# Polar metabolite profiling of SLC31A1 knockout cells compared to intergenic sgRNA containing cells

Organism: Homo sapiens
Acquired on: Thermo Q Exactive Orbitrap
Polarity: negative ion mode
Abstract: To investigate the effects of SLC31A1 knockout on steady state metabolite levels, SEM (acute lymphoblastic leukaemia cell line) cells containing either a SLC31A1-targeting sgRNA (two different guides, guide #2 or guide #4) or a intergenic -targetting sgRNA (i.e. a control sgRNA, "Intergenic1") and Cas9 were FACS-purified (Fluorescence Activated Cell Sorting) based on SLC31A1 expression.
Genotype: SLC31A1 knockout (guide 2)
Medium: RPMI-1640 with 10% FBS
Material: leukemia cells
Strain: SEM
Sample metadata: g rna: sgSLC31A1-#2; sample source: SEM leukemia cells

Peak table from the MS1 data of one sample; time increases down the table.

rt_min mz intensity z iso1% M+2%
8.39 323.008 8.2e5 - - -
8.39 421.011 7.6e5 - - -
8.39 489.055 6.0e5 - - -
8.39 95.980 5.7e5 - - -
8.39 325.023 5.2e5 - - -
8.39 101.005 5.1e5 - - -
8.39 194.997 2.2e5 - - -
8.39 396.024 1.9e5 - - -
8.39 351.002 1.3e5 - - -
8.41 459.044 6.4e5 - - -
8.41 262.062 5.1e5 - - -
8.41 295.013 5.0e5 - - -
8.41 191.037 2.9e5 - - -
8.41 157.012 2.6e5 - - -
8.41 325.058 2.2e5 - - -
8.43 89.024 1.3e6 - - -
8.43 299.062 7.0e5 - - -
8.43 391.001 6.9e5 - - -
8.43 99.008 3.0e5 - - -
8.43 393.067 2.1e5 - - -
8.45 163.081 2.2e5 - - -
8.45 164.981 2.2e5 - - -
8.45 308.076 1.8e5 - - -
8.47 316.991 7.3e5 - - -
8.47 295.885 5.7e5 - - -
8.47 321.044 5.0e5 - - -
8.47 304.048 4.7e5 - - -
8.47 301.078 2.3e5 - - -
8.47 135.042 2.2e5 - - -
8.47 162.970 2.2e5 - - -
8.47 239.140 9.3e4 - - -
8.49 271.067 5.7e5 - - -
8.49 185.969 2.6e5 - - -
8.49 322.980 2.1e5 - - -
8.49 300.065 1.2e5 - - -
8.51 380.986 6.8e5 1 24 -
8.51 199.805 2.8e5 - - -
8.51 214.985 2.1e5 - - -
8.51 325.095 1.7e5 - - -
8.51 154.995 1.3e5 - - -
8.51 301.057 1.2e5 - - -
8.51 297.046 1.2e5 - - -
8.51 299.880 1.1e5 - - -
8.53 229.035 1.2e6 1 10 -
8.53 386.090 9.9e5 - - -
8.53 309.054 9.1e5 - - -
8.53 134.895 8.6e5 - - -
8.53 189.040 7.5e5 - - -
8.53 396.971 6.0e5 - - -
8.53 331.067 5.9e5 - - -
8.53 249.042 5.5e5 - - -
8.53 297.883 5.2e5 - - -
8.53 134.865 4.2e5 - - -
8.53 416.100 4.0e5 - - -
8.53 197.977 3.3e5 - - -
8.53 385.094 3.1e5 - - -
8.53 351.094 2.7e5 - - -
8.53 295.047 2.3e5 - - -
8.53 185.009 2.1e5 - - -
8.53 171.030 2.1e5 - - -
8.53 322.994 1.8e5 - - -
8.53 363.074 1.5e5 - - -
8.53 248.046 1.5e5 - - -
8.53 398.956 1.5e5 - - -
8.53 427.940 1.3e5 - - -
8.53 306.995 1.2e5 - - -
8.53 135.895 1.0e5 - - -
8.53 378.970 1.0e5 - - -
8.54 277.037 1.4e6 1 10 -
8.54 132.868 8.0e5 - - -
8.54 414.085 4.1e5 - - -
8.54 276.041 3.7e5 - - -
8.54 791.945 3.0e5 - - -
8.54 394.986 2.8e5 - - -
8.54 257.030 2.6e5 - - -
8.54 203.037 2.5e5 - - -
8.54 192.989 2.2e5 - - -
8.54 185.046 1.4e5 - - -
8.54 394.756 1.1e5 - - -
8.54 167.035 1.1e5 - - -
8.54 243.051 1.1e5 - - -
8.54 357.046 9.9e4 - - -
8.56 305.032 6.4e5 - - -
8.56 154.996 2.6e5 - - -
8.56 255.015 2.5e5 - - -
8.56 304.036 2.1e5 - - -
8.56 215.067 1.6e5 - - -
8.56 163.035 1.4e5 - - -
8.56 128.007 1.3e5 - - -
8.56 342.980 1.2e5 - - -
8.56 165.052 1.2e5 - - -
8.56 135.048 1.1e5 - - -
8.58 277.056 4.6e5 - - -
8.58 364.069 1.4e5 - - -
8.58 389.073 1.2e5 - - -
8.58 443.104 1.2e5 - - -
8.58 365.072 1.1e5 - - -
8.60 217.035 7.0e5 - - -
8.60 357.068 3.2e5 - - -
8.60 358.024 3.1e5 - - -
8.60 205.035 2.3e5 - - -
8.60 329.052 2.1e5 - - -
8.60 322.001 1.8e5 - - -
8.60 333.063 1.3e5 - - -
8.60 232.046 1.1e5 - - -
8.60 230.980 1.1e5 - - -
8.60 241.000 1.0e5 - - -
8.60 287.040 9.3e4 - - -
8.62 71.014 1.3e6 - - -
8.62 355.052 9.6e5 1 19 -
8.62 119.035 6.4e5 - - -
8.62 187.025 6.3e5 - - -
8.62 216.051 5.8e5 - - -
8.62 72.993 5.4e5 - - -
8.62 238.007 5.2e5 - - -
8.62 246.057 5.0e5 - - -
8.62 73.029 4.6e5 - - -
8.62 179.056 3.9e5 - - -
8.62 144.006 3.1e5 - - -
8.62 343.980 2.7e5 - - -
8.62 244.046 2.5e5 - - -
8.62 248.054 2.5e5 - - -
8.62 315.985 2.0e5 - - -
8.62 147.018 1.7e5 - - -
8.62 220.983 1.7e5 - - -
8.62 189.021 1.5e5 - - -
8.62 226.012 1.5e5 - - -
8.62 345.995 1.4e5 - - -
8.62 185.004 1.4e5 - - -
8.62 175.025 1.2e5 - - -
8.62 377.073 1.2e5 - - -
8.62 366.047 8.3e4 - - -
8.64 362.041 1.4e6 - - -
8.64 210.932 1.3e6 - - -
8.64 286.912 1.1e6 - - -
8.64 344.976 1.0e6 - - -
8.64 316.981 8.5e5 - - -
8.64 94.925 7.8e5 - - -
8.64 262.056 7.7e5 - - -
8.64 88.040 7.7e5 - - -
8.64 201.052 6.4e5 - - -
8.64 268.018 5.8e5 - - -
8.64 261.061 4.3e5 - - -
8.64 291.072 4.2e5 - - -
8.64 183.007 4.1e5 - - -
8.64 249.061 4.1e5 - - -
8.64 207.051 3.8e5 - - -
8.64 362.054 3.3e5 - - -
8.64 130.015 2.8e5 - - -
8.64 247.994 2.3e5 - - -
8.64 546.957 1.8e5 - - -
8.64 471.099 1.7e5 - - -
8.64 200.020 1.5e5 - - -
8.64 198.041 1.4e5 - - -
8.64 314.965 1.4e5 - - -
8.64 468.959 1.3e5 - - -
8.64 422.953 1.2e5 - - -
8.64 103.007 1.2e5 - - -
8.64 86.025 9.3e4 - - -
8.64 151.040 9.1e4 - - -
8.64 364.889 8.4e4 - - -
8.66 232.925 1.4e6 - - -
8.66 92.928 1.1e6 - - -
8.66 160.025 9.9e5 - - -
8.66 88.004 9.6e5 - - -
8.66 294.993 8.8e5 - - -
8.66 251.004 7.7e5 - - -
8.66 217.083 6.4e5 - - -
8.66 234.062 6.1e5 - - -
8.66 258.921 5.7e5 - - -
8.66 83.014 5.6e5 - - -
8.66 198.954 5.5e5 - - -
8.66 130.889 5.5e5 - - -
8.66 346.992 5.1e5 - - -
8.66 372.971 5.0e5 - - -
8.66 266.002 3.9e5 - - -
8.66 209.934 3.3e5 - - -
8.66 390.049 3.1e5 - - -
8.66 283.959 3.0e5 - - -
8.66 236.988 2.7e5 - - -
8.66 293.997 2.5e5 - - -
8.66 362.986 2.4e5 - - -
8.66 287.912 2.4e5 - - -
8.66 234.921 2.2e5 - - -
8.66 196.065 2.2e5 - - -
8.66 285.955 2.1e5 - - -
8.66 84.009 1.9e5 - - -
8.66 199.025 1.9e5 - - -
8.66 232.993 1.9e5 - - -
8.66 148.033 1.7e5 - - -
8.66 359.062 1.7e5 - - -
8.66 233.924 1.7e5 - - -
8.66 311.912 1.5e5 - - -
8.66 273.061 1.5e5 - - -
8.66 371.974 1.5e5 - - -
8.66 329.923 1.5e5 - - -
8.66 189.052 1.5e5 - - -
8.66 162.041 1.4e5 - - -
8.66 487.020 1.4e5 - - -
8.66 361.058 1.4e5 - - -
